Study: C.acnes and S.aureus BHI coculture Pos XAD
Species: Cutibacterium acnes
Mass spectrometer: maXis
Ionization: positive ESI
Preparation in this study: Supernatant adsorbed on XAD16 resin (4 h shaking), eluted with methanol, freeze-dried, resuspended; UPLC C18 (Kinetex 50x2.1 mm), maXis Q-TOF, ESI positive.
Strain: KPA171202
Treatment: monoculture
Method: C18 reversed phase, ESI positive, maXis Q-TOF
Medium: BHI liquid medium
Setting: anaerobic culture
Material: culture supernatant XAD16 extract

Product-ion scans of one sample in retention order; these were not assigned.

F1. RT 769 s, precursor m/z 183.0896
msms <- data.frame(mass_to_charge = c(102.9577, 112.0435, 114.0529, 115.0540, 142.0625, 168.0627, 183.0896),
  RelativeIntensity = c(5.2, 5.1, 6.1, 27.9, 14.2, 14.1, 100.0))

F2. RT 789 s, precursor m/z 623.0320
msms <- data.frame(mass_to_charge = c(269.9379, 287.9480, 289.9413, 290.9297, 329.9632, 331.9509, 351.9605, 353.9577, 371.9661, 373.9605, 393.9686, 413.9744, 415.9712, 455.9899, 457.9883, 475.9909, 477.9911, 478.9886, 540.0067, 541.0087, 558.0175, 623.0302),
  RelativeIntensity = c(5.5, 4.5, 7.7, 5.4, 5.8, 10.8, 9.3, 7.3, 4.5, 5.2, 20.1, 17.2, 18.1, 18.0, 6.8, 19.7, 37.0, 5.1, 87.9, 11.1, 33.9, 100.0))

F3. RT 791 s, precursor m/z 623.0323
msms <- data.frame(mass_to_charge = c(125.9918, 248.9788, 269.9387, 287.9464, 289.9405, 309.9524, 329.9609, 331.9540, 351.9616, 353.9557, 393.9697, 413.9774, 415.9711, 455.9850, 457.9821, 475.9937, 477.9906, 478.9886, 540.0054, 541.0065, 558.0174, 623.0325),
  RelativeIntensity = c(4.0, 3.7, 3.5, 5.8, 6.0, 3.5, 3.9, 8.6, 5.8, 6.9, 23.2, 13.9, 11.1, 17.7, 5.6, 19.3, 37.6, 4.1, 93.6, 12.9, 28.3, 100.0))

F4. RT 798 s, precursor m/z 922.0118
msms <- data.frame(mass_to_charge = c(96.0491, 147.0785, 186.1239, 199.0763, 227.0986, 245.1176, 274.0939, 411.1884, 454.2289, 604.6079, 629.7554, 649.2153, 692.2759, 697.2801, 729.0720, 731.4388, 786.2592, 795.6645, 818.9680, 826.0723, 917.7160, 922.0174),
  RelativeIntensity = c(5.5, 6.1, 6.0, 7.1, 7.3, 8.8, 11.8, 6.0, 5.7, 6.5, 5.9, 5.7, 5.9, 6.4, 6.0, 5.5, 6.4, 5.7, 5.8, 6.0, 6.6, 100.0))

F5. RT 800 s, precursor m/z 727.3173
msms <- data.frame(mass_to_charge = c(129.0997, 181.0963, 195.0767, 217.0817, 217.1162, 226.1262, 227.1064, 229.1549, 230.1545, 244.1290, 266.1528, 356.1584, 419.1673, 423.2235, 428.2133, 440.2583, 509.7979, 542.7960, 561.7449, 601.2620, 622.0384, 644.5313),
  RelativeIntensity = c(8.1, 7.0, 6.3, 7.7, 6.3, 6.9, 7.1, 100.0, 10.1, 12.1, 9.4, 7.7, 7.8, 7.3, 7.0, 7.5, 10.2, 6.6, 8.5, 8.0, 15.6, 6.4))

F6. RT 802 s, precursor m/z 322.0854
msms <- data.frame(mass_to_charge = c(97.0288, 103.9579, 110.0729, 121.0982, 130.0907, 135.0353, 136.0239, 152.0557, 153.0377, 153.0569, 181.0116, 199.1875, 224.9376, 243.0056, 248.0427, 252.9139, 261.1746, 262.1499, 272.0970, 289.1091, 299.0873, 317.0972),
  RelativeIntensity = c(18.8, 4.3, 5.1, 4.1, 4.2, 6.1, 3.9, 100.0, 9.5, 5.0, 3.9, 3.9, 3.9, 4.1, 5.3, 4.2, 4.2, 4.0, 3.9, 4.6, 7.8, 12.5))

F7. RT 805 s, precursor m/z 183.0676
msms <- data.frame(mass_to_charge = c(97.9706, 98.9689, 102.9496, 111.9696, 113.0319, 113.9636, 114.9486, 115.9796, 116.9728, 117.9770, 118.9688, 122.9476, 123.0761, 131.9742, 132.9757, 135.9579, 136.9550, 138.0521, 153.9659, 154.9583, 154.9772),
  RelativeIntensity = c(37.5, 14.9, 5.2, 9.6, 7.8, 38.6, 8.8, 7.4, 40.3, 10.6, 6.5, 9.1, 5.3, 100.0, 8.5, 5.1, 12.4, 5.3, 5.8, 7.8, 5.8))

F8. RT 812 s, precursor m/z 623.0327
msms <- data.frame(mass_to_charge = c(204.9733, 247.9333, 269.9350, 287.9440, 289.9442, 290.9251, 291.9408, 331.9532, 351.9603, 353.9544, 393.9688, 395.9662, 413.9760, 415.9720, 455.9871, 457.9818, 475.9947, 477.9887, 540.0061, 541.0074, 558.0168, 623.0330),
  RelativeIntensity = c(3.5, 3.5, 3.6, 4.4, 6.1, 3.7, 4.3, 12.0, 7.3, 4.2, 19.9, 4.2, 13.2, 12.7, 16.3, 4.6, 22.3, 43.6, 100.0, 10.2, 31.9, 94.0))

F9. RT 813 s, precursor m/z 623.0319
msms <- data.frame(mass_to_charge = c(269.9373, 289.9446, 290.9264, 311.9464, 331.9535, 351.9591, 353.9564, 373.9637, 393.9677, 395.9696, 413.9778, 415.9713, 455.9874, 457.9801, 475.9938, 477.9894, 478.9815, 540.0060, 541.0083, 558.0169, 559.0201, 623.0324),
  RelativeIntensity = c(4.5, 6.2, 3.8, 4.0, 11.0, 7.1, 3.9, 4.2, 19.2, 3.9, 13.1, 14.1, 17.0, 4.7, 24.3, 41.0, 5.0, 100.0, 9.7, 32.2, 4.6, 96.3))

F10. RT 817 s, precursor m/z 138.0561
msms <- data.frame(mass_to_charge = c(102.9263, 118.9198, 122.0846),
  RelativeIntensity = c(31.2, 100.0, 31.2))

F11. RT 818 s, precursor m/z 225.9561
msms <- data.frame(mass_to_charge = c(94.9894, 113.0004, 118.9428, 119.9748, 122.0839, 123.9420, 131.9738, 136.9061, 136.9538, 145.9288, 153.9574, 154.1576, 155.0649, 162.9905, 163.0578, 172.9305, 181.0952, 181.9516, 188.9195, 190.9663, 192.9366, 202.9429),
  RelativeIntensity = c(5.2, 100.0, 8.3, 7.5, 6.0, 4.9, 9.8, 5.0, 9.6, 12.4, 17.1, 14.1, 6.3, 5.2, 5.4, 5.7, 5.7, 7.9, 8.8, 5.6, 5.6, 15.3))
